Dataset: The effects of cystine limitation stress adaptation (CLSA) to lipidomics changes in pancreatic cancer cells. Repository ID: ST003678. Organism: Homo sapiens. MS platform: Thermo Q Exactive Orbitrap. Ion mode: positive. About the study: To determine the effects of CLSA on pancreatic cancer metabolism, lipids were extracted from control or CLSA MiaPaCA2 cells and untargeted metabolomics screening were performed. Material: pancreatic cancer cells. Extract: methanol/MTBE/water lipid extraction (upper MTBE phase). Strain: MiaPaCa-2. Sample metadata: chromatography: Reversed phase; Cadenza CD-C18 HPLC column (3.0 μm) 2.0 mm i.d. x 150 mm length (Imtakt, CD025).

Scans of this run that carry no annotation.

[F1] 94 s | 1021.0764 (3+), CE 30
211.4960 56 | 217.6279 47 | 226.3484 53 | 300.0820 51 | 318.2326 58 | 416.1547 57 | 618.3638 65 | 635.6906 69 | 679.6787 67 | 685.7974 77 | 702.4102 84 | 747.0164 67 | 747.5608 67 | 762.5242 100 | 764.1741 75 | 804.9713 71 | 820.6412 67 | 1013.5336 60 | 1976.0530 81 | 2599.3220 73

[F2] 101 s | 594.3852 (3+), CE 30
123.0804 100 | 124.0806 57 | 133.0858 92 | 137.9878 39 | 150.5075 38 | 168.6779 38 | 177.1122 56 | 233.7907 42 | 243.7816 45 | 273.4332 49 | 273.9884 47 | 686.5923 41 | 814.3050 52 | 1012.2469 49 | 1092.8835 48 | 1707.0137 60

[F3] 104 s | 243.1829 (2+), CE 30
57.0707 2 | 62.0608 20 | 81.0705 5 | 102.0917 100 | 103.0951 2 | 123.1170 35 | 124.1203 2 | 128.1071 4 | 173.1228 2 | 184.1695 2 | 193.1385 16 | 193.6401 2 | 243.1828 58 | 302.1960 55 | 303.1995 5 | 345.2382 3 | 424.3055 9

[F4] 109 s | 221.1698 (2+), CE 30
57.0707 17 | 58.0659 46 | 62.0608 29 | 81.0705 14 | 85.0653 5 | 87.0446 5 | 90.9772 15 | 102.0917 100 | 123.1170 68 | 128.1071 4 | 137.0597 7 | 140.1433 14 | 151.1101 5 | 161.0961 9 | 165.0546 33 | 171.1253 32 | 171.6271 5 | 175.1116 4 | 179.1066 12 | 193.1223 10 | 202.1075 4 | 203.1061 4 | 221.1699 100 | 258.1699 87 | 259.1733 8 | 301.2121 5 | 302.1961 20 | 380.2795 15

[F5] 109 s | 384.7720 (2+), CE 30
62.0608 8 | 81.0705 6 | 84.0813 3 | 88.1126 2 | 89.0602 5 | 102.0917 100 | 102.1281 9 | 121.0626 4 | 123.0418 9 | 123.1170 19 | 128.1071 5 | 133.0860 3 | 137.0573 6 | 184.1696 8 | 193.1385 7 | 202.1073 11 | 234.1774 15 | 255.1201 4 | 284.1853 8 | 284.6835 2 | 302.1961 3 | 314.7117 3 | 334.7274 22 | 335.2293 4 | 384.7718 32 | 485.2847 4 | 585.3746 23 | 586.3776 3

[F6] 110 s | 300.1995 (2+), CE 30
57.0707 5 | 58.0659 14 | 62.0608 10 | 81.0705 9 | 85.0653 5 | 86.0970 5 | 89.0602 100 | 99.0445 5 | 102.0917 53 | 123.1170 45 | 133.0860 71 | 136.0618 15 | 140.1434 6 | 143.0941 18 | 159.0652 12 | 177.1121 21 | 184.1333 5 | 193.1385 81 | 193.6402 10 | 200.1474 7 | 202.1073 20 | 216.1230 43 | 250.1542 22 | 283.1750 29 | 300.1982 17 | 302.1960 21 | 345.2381 6 | 416.2275 10

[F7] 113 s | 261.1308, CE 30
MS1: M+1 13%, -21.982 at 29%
261.1018 16 | 261.1306 100 | 261.1532 1 | 261.1585 1 | 261.1951 1

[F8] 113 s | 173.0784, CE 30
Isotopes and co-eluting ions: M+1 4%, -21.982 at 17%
128.1435 1 | 173.0784 100

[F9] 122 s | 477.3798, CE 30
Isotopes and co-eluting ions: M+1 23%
60.0816 2 | 102.1281 100 | 376.2592 6 | 435.1596 2

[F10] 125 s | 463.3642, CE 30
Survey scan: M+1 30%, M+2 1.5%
88.1126 100 | 376.2592 4

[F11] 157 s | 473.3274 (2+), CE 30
69.0541 5 | 73.0655 4 | 80.0550 6 | 87.0446 24 | 88.1126 6 | 89.0603 100 | 93.0705 4 | 102.0681 6 | 102.1282 24 | 103.1316 5 | 107.0707 4 | 121.0651 35 | 124.0808 5 | 131.0703 7 | 133.0860 70 | 147.0804 6 | 149.0961 3 | 155.0990 5 | 164.1044 3 | 165.0910 23 | 175.0967 4 | 177.1122 21 | 209.1176 6 | 221.1382 6 | 233.1899 13 | 277.2164 15 | 315.0610 3 | 331.1298 5

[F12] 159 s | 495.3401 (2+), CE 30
69.6650 6 | 69.6668 4 | 73.0655 4 | 74.0971 10 | 80.0550 7 | 87.0446 27 | 89.0602 100 | 93.0704 4 | 97.0653 4 | 97.2550 7 | 97.2579 3 | 102.1281 44 | 103.1315 10 | 113.0599 3 | 121.0650 35 | 131.0705 11 | 133.0859 74 | 146.0939 3 | 147.0805 9 | 149.0963 3 | 155.0992 3 | 165.0913 16 | 177.1121 23 | 209.1170 4 | 220.0965 3 | 221.1385 3 | 233.1900 15 | 277.2162 12

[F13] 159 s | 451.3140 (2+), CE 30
69.5744 6 | 73.0654 5 | 74.0971 5 | 80.0551 6 | 87.0446 22 | 88.1126 11 | 89.0602 100 | 89.1160 4 | 90.0636 3 | 97.2567 4 | 102.0679 7 | 102.1281 15 | 103.1315 3 | 117.0914 4 | 121.0650 45 | 124.0808 3 | 131.0704 7 | 133.0860 75 | 146.0937 3 | 147.0803 8 | 149.0961 3 | 165.0909 25 | 177.1121 22 | 209.1176 7 | 221.1379 3 | 233.1900 13 | 277.2160 12

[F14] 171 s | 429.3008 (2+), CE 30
69.4052 8 | 69.4074 5 | 69.4089 3 | 73.0654 3 | 74.0972 3 | 85.1017 4 | 87.0446 22 | 88.1126 8 | 89.0603 100 | 90.0635 2 | 91.0580 3 | 97.2549 4 | 102.1282 71 | 103.1315 18 | 109.1014 2 | 121.0650 46 | 123.0418 3 | 131.0703 8 | 133.0860 73 | 147.0804 10 | 149.0963 2 | 165.0911 28 | 177.1121 20 | 209.1171 7 | 233.1901 11 | 277.2161 14 | 359.0278 4 | 621.8800 2

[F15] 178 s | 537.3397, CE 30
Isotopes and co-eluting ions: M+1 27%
59.7027 2 | 59.7045 5 | 69.1340 1 | 102.1281 1 | 184.0733 4 | 537.3397 100

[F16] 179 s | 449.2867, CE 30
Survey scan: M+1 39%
88.1126 1 | 449.2871 100

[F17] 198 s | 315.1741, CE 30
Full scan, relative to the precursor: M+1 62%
91.0548 20 | 117.0701 100

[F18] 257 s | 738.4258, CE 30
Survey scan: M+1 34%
60.0816 2 | 85.1018 10 | 102.1282 100

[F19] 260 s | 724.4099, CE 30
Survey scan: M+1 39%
71.0863 4 | 88.1127 100 | 102.1282 2

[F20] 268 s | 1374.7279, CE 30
102.1282 100 | 103.1316 8

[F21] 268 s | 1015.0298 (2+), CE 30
393.0863 3 | 525.1805 18 | 581.2430 100 | 582.2464 26 | 637.3055 87 | 638.3090 24

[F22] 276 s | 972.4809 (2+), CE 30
393.0869 3 | 525.1808 20 | 526.1834 2 | 581.2430 100 | 582.2463 13 | 637.3056 89 | 638.3083 14

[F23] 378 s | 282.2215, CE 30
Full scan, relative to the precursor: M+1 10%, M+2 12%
59.0499 1 | 87.0446 1 | 101.0601 1 | 123.0806 1 | 134.0957 1 | 282.2215 100

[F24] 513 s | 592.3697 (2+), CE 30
85.1018 6 | 88.1126 18 | 88.5760 2 | 97.0653 4 | 97.2559 14 | 99.0446 7 | 102.1283 100 | 113.0601 2 | 115.0759 2 | 121.1015 2 | 123.0806 7 | 490.5963 2 | 552.8405 2 | 661.9470 2 | 874.7028 2 | 888.2278 2 | 931.4108 2 | 1176.4487 2

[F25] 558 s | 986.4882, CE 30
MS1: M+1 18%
85.1018 10 | 102.1282 100

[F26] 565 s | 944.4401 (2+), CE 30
149.3585 5 | 163.7886 5 | 202.1232 5 | 218.0629 5 | 227.8707 7 | 227.8806 7 | 241.2116 6 | 363.6581 6 | 377.0563 8 | 385.7519 5 | 485.4630 6 | 571.1674 11 | 605.3174 5 | 649.2130 56 | 689.2424 77 | 729.2745 21 | 767.2913 94 | 802.6199 5 | 807.3207 86 | 811.3318 6 | 885.3680 100 | 906.8741 6

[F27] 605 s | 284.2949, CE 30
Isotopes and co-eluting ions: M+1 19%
102.1282 1 | 284.2947 100

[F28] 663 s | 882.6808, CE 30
85.1018 9 | 102.1282 100

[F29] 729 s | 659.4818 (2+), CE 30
97.1016 3 | 97.2576 3 | 102.0681 5 | 102.1282 20 | 111.1170 4 | 117.0913 12 | 124.0808 11 | 131.0706 4 | 133.0861 100 | 133.5874 3 | 155.0992 4 | 164.1043 4 | 174.0971 3 | 175.0963 4 | 177.1124 35 | 195.0999 3 | 199.1251 4 | 221.1381 10 | 240.4210 3 | 250.6045 3 | 316.2107 3 | 320.7259 3 | 464.3134 3 | 677.9869 3 | 705.9262 3 | 795.1122 3 | 1050.2186 3 | 1192.4152 3

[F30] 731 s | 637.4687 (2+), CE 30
88.1127 3 | 89.0603 100 | 97.1016 6 | 97.2539 3 | 97.2569 11 | 102.0680 13 | 102.1282 24 | 103.1316 2 | 111.1171 2 | 113.0600 2 | 117.0912 10 | 124.0807 3 | 131.0706 6 | 133.0860 83 | 155.0990 10 | 164.1048 2 | 177.1121 24 | 199.1250 2 | 441.8197 2

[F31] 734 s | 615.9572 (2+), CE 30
85.1018 14 | 87.0447 15 | 88.1127 10 | 89.0603 100 | 90.0636 5 | 97.1015 4 | 102.0680 9 | 102.1282 36 | 111.1171 3 | 117.0915 9 | 124.0809 6 | 131.0706 6 | 133.0861 71 | 146.0937 6 | 155.0990 5 | 164.1043 3 | 175.0966 3 | 177.1123 23 | 221.1389 3

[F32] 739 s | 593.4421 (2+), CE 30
83.0861 2 | 85.1018 13 | 87.0447 11 | 88.1127 6 | 89.0603 100 | 90.0636 2 | 97.1017 3 | 97.2564 7 | 102.0680 11 | 102.1282 20 | 117.0912 9 | 124.0809 5 | 131.0704 3 | 133.0860 76 | 146.0940 5 | 155.0990 7 | 164.1044 3 | 177.1123 26 | 199.1251 3 | 221.1384 6

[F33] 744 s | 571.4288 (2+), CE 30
80.0551 9 | 83.0861 3 | 85.1018 14 | 87.0447 13 | 89.0603 100 | 90.0636 2 | 97.1016 4 | 102.0680 9 | 102.1281 7 | 107.0707 3 | 113.0600 2 | 117.0912 6 | 123.0417 2 | 124.0807 6 | 131.0702 4 | 133.0861 71 | 134.0893 3 | 146.0936 4 | 155.0991 6 | 164.1044 3 | 175.0966 2 | 177.1122 23 | 221.1383 3 | 283.1747 2

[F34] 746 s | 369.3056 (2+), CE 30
59.0612 2 | 62.0609 10 | 67.0550 3 | 69.1522 12 | 76.0764 19 | 81.0706 17 | 84.0814 8 | 97.0652 3 | 97.2552 7 | 102.0918 7 | 102.1283 11 | 109.1016 3 | 116.1073 100 | 123.0418 3 | 123.1170 67 | 209.0784 15 | 241.1854 9 | 283.2632 45 | 316.2119 58 | 317.2155 3 | 327.0775 3 | 340.3211 68 | 341.3231 3 | 369.3044 25 | 438.3212 6 | 455.3486 15 | 540.4261 13 | 541.4295 2

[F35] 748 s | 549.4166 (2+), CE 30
80.0550 10 | 83.0862 3 | 85.1018 14 | 87.0446 15 | 88.1126 6 | 89.0603 100 | 90.0636 4 | 97.1018 4 | 97.2576 2 | 102.0679 12 | 102.1281 14 | 103.1316 5 | 111.0730 3 | 111.1172 3 | 117.0912 7 | 123.0416 2 | 124.0807 7 | 131.0703 5 | 133.0860 66 | 134.0894 3 | 146.0938 6 | 155.0992 5 | 164.1044 4 | 177.1121 23 | 199.1251 3 | 221.1384 3 | 283.1746 2

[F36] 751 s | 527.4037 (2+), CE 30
73.0291 6 | 73.0655 5 | 80.0551 9 | 83.0862 2 | 85.1018 15 | 87.0447 11 | 89.0603 100 | 97.1017 4 | 97.2558 7 | 102.0680 9 | 102.1282 11 | 103.1315 2 | 111.1172 4 | 117.0913 5 | 124.0809 7 | 131.0704 2 | 133.0860 71 | 134.0894 2 | 146.0938 4 | 155.0990 6 | 164.1043 2 | 177.1123 25 | 199.1252 6 | 221.1387 4

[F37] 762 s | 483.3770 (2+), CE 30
69.0628 3 | 69.0648 6 | 69.0707 2 | 71.0863 18 | 73.0290 3 | 73.0655 5 | 80.0551 10 | 85.1018 15 | 87.0446 8 | 88.1126 5 | 89.0603 100 | 97.1016 2 | 97.2557 8 | 102.0680 9 | 102.1281 13 | 117.0911 2 | 124.0809 8 | 131.0702 2 | 133.0860 69 | 146.0938 5 | 155.0990 6 | 177.1122 21

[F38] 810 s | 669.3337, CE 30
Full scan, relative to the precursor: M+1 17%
57.0707 2 | 85.1017 17 | 102.1281 100

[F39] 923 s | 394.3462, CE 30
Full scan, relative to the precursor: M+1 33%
60.0815 1 | 74.0970 1 | 88.1125 1 | 322.2513 1 | 323.2558 2 | 394.3461 100

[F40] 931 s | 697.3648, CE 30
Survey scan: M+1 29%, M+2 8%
85.1017 15 | 97.2559 3 | 102.1280 100

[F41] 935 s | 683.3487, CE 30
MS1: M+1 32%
71.0861 10 | 88.1125 100 | 102.1281 3

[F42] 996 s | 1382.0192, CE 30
124.9999 2 | 184.0732 100 | 185.0766 7

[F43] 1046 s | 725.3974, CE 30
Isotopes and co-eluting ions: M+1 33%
85.1018 17 | 102.1282 100

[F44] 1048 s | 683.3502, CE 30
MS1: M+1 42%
59.0612 3 | 60.0816 100

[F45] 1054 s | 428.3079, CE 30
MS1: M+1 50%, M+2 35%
88.1127 1 | 102.1282 1 | 428.3080 100

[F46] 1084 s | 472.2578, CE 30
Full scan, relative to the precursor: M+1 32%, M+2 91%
102.1282 1 | 360.1318 1 | 472.2575 100

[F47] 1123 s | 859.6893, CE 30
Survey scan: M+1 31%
86.0971 4 | 184.0735 100

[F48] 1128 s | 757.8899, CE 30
86.0970 5 | 184.0734 100

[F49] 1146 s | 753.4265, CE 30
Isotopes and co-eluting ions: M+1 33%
85.1018 15 | 102.1282 100

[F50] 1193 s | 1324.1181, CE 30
125.0000 2 | 184.0734 100 | 185.0768 7

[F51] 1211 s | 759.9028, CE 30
86.0970 5 | 184.0734 100
